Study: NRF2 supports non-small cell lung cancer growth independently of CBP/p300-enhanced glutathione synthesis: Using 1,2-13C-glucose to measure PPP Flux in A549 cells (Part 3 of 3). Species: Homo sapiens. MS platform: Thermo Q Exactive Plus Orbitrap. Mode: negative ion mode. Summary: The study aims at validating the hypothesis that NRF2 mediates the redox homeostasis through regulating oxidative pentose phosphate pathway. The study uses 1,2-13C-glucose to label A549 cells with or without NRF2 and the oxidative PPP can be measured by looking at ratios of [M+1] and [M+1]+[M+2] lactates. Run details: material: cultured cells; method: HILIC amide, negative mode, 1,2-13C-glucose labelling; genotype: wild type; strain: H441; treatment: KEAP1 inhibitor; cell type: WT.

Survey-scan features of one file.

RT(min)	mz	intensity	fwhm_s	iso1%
2.29	61.017	3.2e6	3	-
2.29	355.838	1.5e6	39	-
2.29	252.069	4.2e5	7	-
2.30	359.833	6.1e5	41	-
2.30	273.128	2.9e5	4	-
2.30	266.998	4.2e5	15	-
2.30	122.975	1.0e6	6	-
2.30	138.859	7.2e5	48	-
2.30	168.013	5.1e5	16	-
2.31	135.894	1.5e6	2	8
2.31	242.961	6.6e5	19	-
2.31	241.965	3.5e5	13	-
2.31	96.959	3.2e5	24	-
2.31	357.835	1.5e6	41	-
2.31	302.928	4.8e5	23	-
2.32	247.031	3.8e5	8	-
2.32	280.935	3.0e5	14	-
2.32	344.975	3.3e5	16	-
2.33	356.915	4.1e5	21	-
2.33	248.844	3.4e5	3	-
2.33	277.942	3.6e5	12	-
2.34	136.891	4.1e6	12	-
2.34	90.018	1.5e6	1	-
2.34	168.066	5.8e5	19	-
2.34	222.990	5.0e5	24	-
2.34	135.894	1.5e6	3	-
2.34	249.100	3.8e5	21	-
2.35	276.978	1.7e6	24	-
2.35	61.017	3.1e6	3	3
2.35	148.027	8.7e5	6	-
2.35	277.978	3.4e5	21	-
2.35	150.024	3.0e5	6	-
2.35	200.049	2.9e5	26	-
2.36	254.023	1.6e6	13	-
2.36	253.026	4.5e5	11	18
2.36	343.224	7.2e5	2	20
2.36	110.898	4.4e5	57	-
2.36	172.097	3.7e5	3	-
2.36	248.849	3.3e5	3	-
2.36	301.051	3.2e5	21	-
2.36	188.022	2.9e5	17	-
2.36	61.017	3.1e6	6	-
2.36	112.050	1.7e6	7	6
2.36	207.029	9.2e5	3	-
2.36	302.066	7.6e5	7	-
2.36	163.039	3.1e5	3	-
2.37	186.025	7.7e5	17	-
2.37	324.086	6.3e5	7	-
2.37	275.035	6.3e5	50	-
2.38	158.020	2.8e6	5	-
2.38	115.014	1.4e6	5	-
2.38	135.894	1.3e6	3	-
2.38	253.019	4.3e5	13	-
2.38	248.984	5.7e5	32	-
2.39	114.935	9.4e5	5	-
2.39	190.054	2.9e6	29	11
2.39	187.060	3.4e5	12	-
2.40	313.908	3.6e5	19	-
2.40	281.055	7.9e5	6	14
2.41	192.060	6.3e5	27	-
2.41	275.981	4.5e5	24	-
2.42	248.986	5.8e5	174	-
2.43	248.844	3.2e5	3	-
2.44	130.956	3.9e5	67	-
2.45	249.976	1.6e6	176	-
2.45	234.931	8.5e5	23	-
2.45	233.051	3.3e5	20	-
2.45	162.041	2.0e6	7	8
2.45	329.923	6.9e5	36	-
2.45	278.975	6.9e5	24	-
2.46	95.951	5.4e5	31	-
2.46	231.044	3.4e5	22	18
2.47	248.849	3.0e5	3	-
2.47	236.928	3.5e5	32	-
2.48	330.919	2.4e6	37	27
2.48	300.968	4.7e5	24	20
2.48	185.056	3.0e5	26	-
2.48	252.941	2.9e6	38	-
2.48	61.017	2.5e6	2	-
2.48	312.908	1.3e6	42	-
2.48	250.981	4.0e5	43	-
2.49	253.942	5.9e5	29	-
2.50	254.938	1.1e6	25	-
2.50	200.950	5.2e5	41	-
2.50	114.055	4.4e5	9	-
2.51	258.921	2.1e6	46	-
2.51	247.050	3.3e5	9	-
2.52	251.945	8.3e5	36	-
2.52	245.043	3.3e5	11	-
2.52	173.045	5.0e5	29	-
2.52	259.921	4.3e5	46	-
2.53	61.017	2.2e6	2	-
2.53	112.014	4.3e5	12	-
2.54	192.033	2.6e6	50	-
2.54	194.040	1.4e6	51	-
2.54	314.905	5.6e5	45	-
2.55	380.906	4.0e5	21	32
2.56	199.953	8.7e5	24	-
2.56	60.016	4.7e6	1	-
2.56	197.957	1.8e6	44	-
2.56	257.925	6.0e5	44	-
2.56	136.891	3.4e6	3	-
2.56	197.056	3.4e5	46	-
2.56	311.912	3.4e5	40	-
2.57	135.894	1.3e6	4	-
2.58	61.017	2.0e6	3	-
2.58	276.932	9.5e5	46	-
2.59	137.986	4.2e5	24	-
2.59	248.846	3.5e5	12	-
2.60	193.013	1.5e6	6	-
2.60	135.894	1.4e6	2	-
2.60	172.097	8.6e5	6	-
2.60	134.046	7.7e5	5	10
2.60	195.810	3.3e5	26	-
2.60	471.943	2.9e5	35	-
2.60	114.030	3.4e6	5	5
2.61	97.003	2.0e6	3	-
2.61	454.081	4.9e5	9	21
2.61	158.033	4.4e5	7	-
2.62	195.010	5.1e5	6	-
2.62	224.028	1.8e6	8	-
2.62	158.039	1.4e6	7	-
2.62	163.006	7.2e5	8	-
2.62	114.935	3.7e5	4	-
2.62	140.009	3.7e5	6	-
2.63	134.046	8.1e5	2	-
2.63	227.021	2.9e5	7	-
2.64	207.013	1.2e6	8	-
2.64	147.046	5.1e5	8	-
2.64	197.807	4.0e5	26	-
2.64	226.023	3.1e5	7	-
2.64	251.094	4.9e5	6	16
2.64	226.028	4.0e5	7	-
2.64	206.017	3.7e5	7	-
2.65	61.017	1.7e6	2	-
2.65	328.998	3.8e5	7	-
2.65	215.023	2.1e6	8	-
2.65	157.027	8.1e5	7	12
2.65	181.071	4.2e5	6	-
2.66	114.030	2.5e6	3	-
2.66	213.017	6.8e5	8	-
2.67	303.002	3.8e5	8	-
2.67	136.891	3.6e6	1	-
2.67	217.020	6.8e5	8	-
2.68	114.935	3.8e5	3	-
2.69	249.100	3.4e5	6	-
2.69	214.020	3.1e5	8	-
2.70	61.017	1.7e6	2	-
2.71	136.891	3.6e6	4	-
2.71	90.018	8.9e5	3	-
2.71	231.055	3.7e5	7	-
2.73	229.048	4.5e5	7	-
2.74	286.912	4.9e5	50	-
2.74	298.070	4.1e5	3	26
2.74	248.847	3.4e5	4	-
2.75	135.894	1.4e6	5	-
2.75	261.055	1.1e6	10	16
2.75	259.936	9.9e5	52	-
2.75	257.939	3.2e6	55	-
2.78	128.034	8.7e5	9	-
2.79	60.016	3.8e6	1	-
2.80	201.053	5.7e5	8	-
2.81	249.102	2.9e5	7	-
2.83	232.924	6.3e5	44	-
2.84	139.983	2.2e6	5	-
2.84	90.018	8.0e5	18	-
2.86	135.894	1.3e6	5	-
2.86	128.034	1.3e6	5	-
2.87	139.984	1.9e6	5	-
2.87	123.901	1.9e6	2	-
2.87	248.847	2.9e5	6	-
2.88	136.891	3.7e6	3	-
2.88	108.901	7.1e5	50	-
2.89	123.901	1.6e6	2	-
2.89	136.891	3.6e6	6	-
2.89	114.055	4.8e5	22	-
2.90	128.034	1.5e6	2	-
2.90	123.901	1.7e6	4	-
2.92	168.024	2.5e6	40	-
2.92	254.116	1.8e6	17	-
2.93	196.028	8.3e5	39	-
2.93	294.032	4.3e5	6	-
2.94	258.055	3.1e6	7	15
2.94	198.035	3.9e5	40	-
2.97	198.088	6.4e5	4	-
2.98	96.968	2.1e6	2	-
2.98	327.135	1.8e6	3	24
2.99	219.087	3.6e5	5	16
2.99	130.041	3.1e5	3	-
3.00	136.891	3.4e6	7	-
3.01	135.894	1.2e6	3	-
3.01	148.006	7.6e5	3	11
3.01	70.945	1.1e6	26	-
3.01	72.942	8.7e5	30	-
3.02	96.921	3.0e6	6	-
3.02	181.050	2.0e6	5	11
3.02	261.128	4.6e5	2	-
3.02	134.896	3.5e5	9	-
3.02	261.055	1.6e6	3	15
3.02	267.073	4.3e5	6	-
3.03	130.041	3.2e5	4	-
3.03	187.060	1.0e6	3	8
3.05	60.016	2.1e6	1	-
3.05	135.894	1.1e6	2	-
3.06	96.921	3.5e6	3	-
3.06	96.968	1.9e6	5	-
3.06	218.103	4.3e5	3	15
3.06	524.299	4.7e5	2	29
3.08	273.128	7.1e5	3	17
3.08	108.901	6.1e5	6	-
3.09	125.899	3.5e5	4	-
3.10	132.945	7.5e5	1	-
3.10	174.946	6.3e5	6	-
3.10	180.077	3.9e5	4	14
3.10	129.038	3.2e5	9	-
3.10	224.067	2.0e6	6	13
3.10	172.957	7.4e5	29	-
3.10	92.956	2.9e5	2	-
3.10	467.161	3.2e6	2	20
3.10	233.076	3.1e5	2	27
3.10	134.896	3.0e5	2	-
3.11	128.034	3.6e6	13	-
3.11	99.925	8.9e5	25	-
3.11	261.128	3.4e5	2	-
3.11	252.088	3.1e5	2	-
3.11	130.041	3.6e5	5	-
3.12	599.320	4.4e5	5	23
3.12	116.034	3.6e5	16	-
3.12	217.003	4.8e6	2	5
3.12	89.023	4.3e6	1	-
3.12	174.045	1.8e6	2	6
3.12	160.841	4.9e5	8	-
3.12	162.838	4.7e5	6	-
3.12	129.038	3.3e5	4	-
3.13	216.124	1.7e6	3	-
3.13	60.016	2.4e6	2	-
3.13	117.018	7.9e5	12	-
3.13	79.956	6.9e5	2	-
3.13	112.998	6.4e5	22	-
3.14	148.989	1.8e6	14	-
3.14	150.997	1.1e6	2	-
3.14	163.024	7.6e5	3	-
3.14	129.018	6.6e5	2	-
3.14	246.135	3.7e5	3	-
3.14	114.046	3.7e5	2	-
3.14	96.921	5.1e6	5	-
3.14	220.110	4.6e6	2	10
3.14	178.017	4.4e6	2	7
3.14	180.033	4.0e6	2	11
3.14	144.029	3.7e6	2	6
3.14	159.029	3.7e6	2	8
3.14	70.029	2.9e6	2	-
3.14	227.067	2.7e6	2	22
3.14	208.061	2.7e6	2	-
3.14	265.030	2.6e6	1	-
3.14	182.040	2.6e6	2	-
3.14	190.017	2.2e6	2	6
3.14	263.023	2.1e6	1	-
3.14	175.024	2.0e6	2	-
3.14	120.011	1.9e6	2	-
3.14	211.037	1.9e6	2	-
3.14	160.061	1.9e6	2	-
3.14	115.020	1.8e6	2	-
3.14	226.968	1.7e6	2	-
3.14	192.024	1.6e6	2	-
3.14	100.039	1.4e6	2	-
3.14	97.028	1.3e6	2	-
3.14	162.067	1.3e6	3	-
3.14	162.022	1.3e6	2	-
3.14	241.119	1.2e6	2	-
3.14	228.975	1.0e6	1	-
3.14	100.003	1.0e6	2	-
3.14	361.046	9.7e5	2	-
3.14	117.026	9.5e5	2	-
3.14	267.036	9.4e5	1	-
3.14	285.111	9.3e5	2	-
3.14	173.045	9.0e5	3	-
3.14	233.060	8.5e5	2	-
3.14	83.013	8.1e5	1	-
3.14	115.039	8.1e5	3	-
3.14	112.039	8.0e5	2	-
3.14	304.946	7.2e5	2	-
3.14	195.991	7.1e5	2	-
3.14	120.959	6.8e5	2	-
3.14	131.034	6.4e5	8	-
3.14	126.997	6.3e5	2	-
3.14	114.023	5.7e5	1	-
3.14	183.004	5.2e5	2	-
3.14	271.095	4.7e5	2	-
3.14	256.040	4.5e5	2	-
3.14	183.077	4.4e5	2	-
3.14	306.953	4.4e5	2	-
3.14	249.098	4.1e5	6	-
3.14	185.056	3.9e5	3	-
3.14	254.080	3.7e5	2	-
3.14	205.071	3.7e5	1	-
3.14	147.065	3.6e5	3	-
3.14	113.023	3.5e5	2	-
3.14	201.057	3.4e5	1	-
3.14	88.003	3.3e5	9	-
3.14	157.050	3.2e5	4	-
3.14	164.029	3.2e5	2	-
3.14	231.087	3.1e5	3	-
3.14	259.130	3.1e5	2	-
3.14	180.990	3.0e5	2	-
3.14	197.056	3.0e5	2	-
3.14	145.991	3.0e5	1	-
3.14	116.030	2.9e5	2	-
3.15	526.165	4.8e6	3	29
3.15	131.009	1.4e6	2	-
3.15	203.055	1.3e6	2	-
3.15	222.044	8.9e5	3	-
3.15	235.045	7.8e5	2	-
3.15	115.002	7.6e5	2	-
3.15	80.964	6.0e5	2	-
3.15	101.023	4.7e5	3	-
3.15	267.010	3.8e5	2	-
3.15	227.022	3.7e5	2	-
3.15	231.044	3.6e5	3	-
3.15	259.112	3.2e5	2	-
3.15	96.968	3.6e6	3	-
3.15	78.958	1.2e6	5	-
3.15	224.018	1.2e6	2	-
3.15	127.007	1.0e6	3	-
3.15	222.011	9.6e5	1	-
3.15	152.883	9.4e5	8	-
3.15	270.975	7.9e5	2	-
3.15	132.899	7.7e5	8	-
3.15	232.119	6.9e5	2	-
3.15	217.034	5.6e5	1	-
3.15	237.051	5.0e5	2	-
3.15	251.005	4.1e5	2	-
3.15	129.004	3.8e5	2	-
3.15	143.034	3.8e5	3	-
3.15	110.975	3.7e5	1	-
3.15	160.007	3.3e5	2	-
3.15	171.065	2.9e5	2	-
3.15	208.934	4.2e6	2	-
3.15	265.066	1.7e6	2	-
3.15	103.039	1.7e6	3	-
3.15	210.931	1.5e6	2	-
3.15	150.886	7.4e5	9	-
3.15	132.945	7.2e5	1	-
3.15	243.968	5.8e5	2	-
3.15	226.025	4.9e5	1	-
3.15	209.934	4.1e5	3	-
3.15	150.041	3.8e5	2	-
3.15	272.982	3.8e5	2	-
3.15	154.880	3.8e5	6	-
3.15	130.050	3.7e5	13	-
3.15	341.037	3.4e5	1	-
3.15	172.024	3.1e5	2	-
3.15	153.868	3.1e5	3	-
3.15	302.066	3.0e5	2	-
3.16	136.891	4.8e6	4	-
3.16	123.901	4.4e6	2	-
3.16	116.971	2.0e6	5	-
3.16	135.894	1.8e6	6	-
3.16	303.013	1.5e6	2	-
3.16	268.801	1.3e6	2	-
3.16	229.155	1.1e6	2	-
3.16	371.105	1.0e6	2	-
3.16	155.045	9.6e5	2	-
3.16	127.000	9.6e5	1	-
3.16	269.055	9.2e5	2	-
3.16	275.036	9.2e5	2	-
3.16	266.804	8.5e5	2	-
3.16	270.798	8.2e5	2	-
3.16	245.975	7.6e5	17	-
3.16	136.060	7.5e5	3	-
3.16	217.071	7.2e5	3	-
3.16	118.968	6.4e5	5	-
3.16	272.065	6.3e5	2	-
3.16	398.104	5.9e5	2	-
3.16	122.975	5.5e5	2	-
3.16	98.023	5.3e5	13	-
3.16	328.757	5.0e5	2	-
3.16	223.798	5.0e5	2	-
3.16	95.951	4.8e5	3	-
3.16	217.039	4.5e5	2	-
3.16	305.010	4.4e5	2	-
3.16	210.842	4.1e5	3	-
3.16	221.800	3.9e5	2	-
3.16	321.024	3.5e5	3	-
3.16	373.102	3.5e5	2	-
3.16	273.058	3.2e5	2	-
3.16	342.078	3.2e5	3	-
3.16	300.068	3.2e5	3	-
3.16	72.992	3.1e5	3	-
3.16	272.795	3.0e5	3	-
3.16	271.041	3.0e5	1	-
3.16	271.052	3.0e5	3	-
3.16	442.142	2.9e5	2	-
3.16	114.935	2.4e6	1	-
3.16	167.836	1.7e6	2	-
3.16	169.833	1.7e6	2	-
3.16	270.058	1.6e6	2	-
3.16	294.032	1.6e6	2	-
3.16	215.032	1.3e6	5	-
3.16	87.008	1.2e6	31	-
